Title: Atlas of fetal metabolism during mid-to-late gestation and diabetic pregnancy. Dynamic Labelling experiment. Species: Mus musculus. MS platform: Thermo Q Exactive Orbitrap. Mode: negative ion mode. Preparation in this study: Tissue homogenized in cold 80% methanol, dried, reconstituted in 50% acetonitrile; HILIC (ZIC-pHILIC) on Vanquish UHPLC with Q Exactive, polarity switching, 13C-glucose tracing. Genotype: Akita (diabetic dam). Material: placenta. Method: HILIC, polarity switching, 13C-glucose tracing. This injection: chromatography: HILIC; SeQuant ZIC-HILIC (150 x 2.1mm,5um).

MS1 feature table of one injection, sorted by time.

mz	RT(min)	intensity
374.8511	17.65	1.7e4
94.9947	17.65	1.1e4
437.8255	17.71	2.0e4
382.8639	17.71	1.3e4
136.9350	17.71	1.1e4
177.0908	17.76	1.1e4
176.0564	17.76	1.1e4
128.0702	17.82	1.1e4
168.0571	17.82	9.3e3
131.0699	17.82	9.3e3
94.9823	17.87	2.3e4
377.8408	17.93	1.6e4
224.0819	17.93	1.2e4
168.0765	17.98	1.2e4
166.0458	17.98	1.2e4
196.0614	17.98	1.2e4
262.1440	17.98	1.1e4
272.0178	18.04	1.1e4
350.8690	18.04	9.6e3
338.8633	18.09	1.6e4
255.0989	18.09	1.0e4
342.8716	18.14	1.3e4
121.0644	18.14	1.3e4
507.9610	18.14	9.5e3
80.0103	18.20	1.3e4
142.0495	18.20	1.1e4
414.8565	18.26	1.1e4
336.8668	18.31	1.2e5
149.0594	18.31	1.0e4
392.8334	18.36	2.4e4
366.8499	18.36	1.7e4
259.9199	18.36	1.1e4
210.9304	18.42	3.3e4
288.9082	18.42	1.8e4
122.0709	18.42	1.3e4
248.0786	18.42	1.2e4
172.9913	18.47	1.2e4
167.0525	18.47	1.2e4
208.9334	18.53	7.9e4
109.9406	18.53	1.1e4
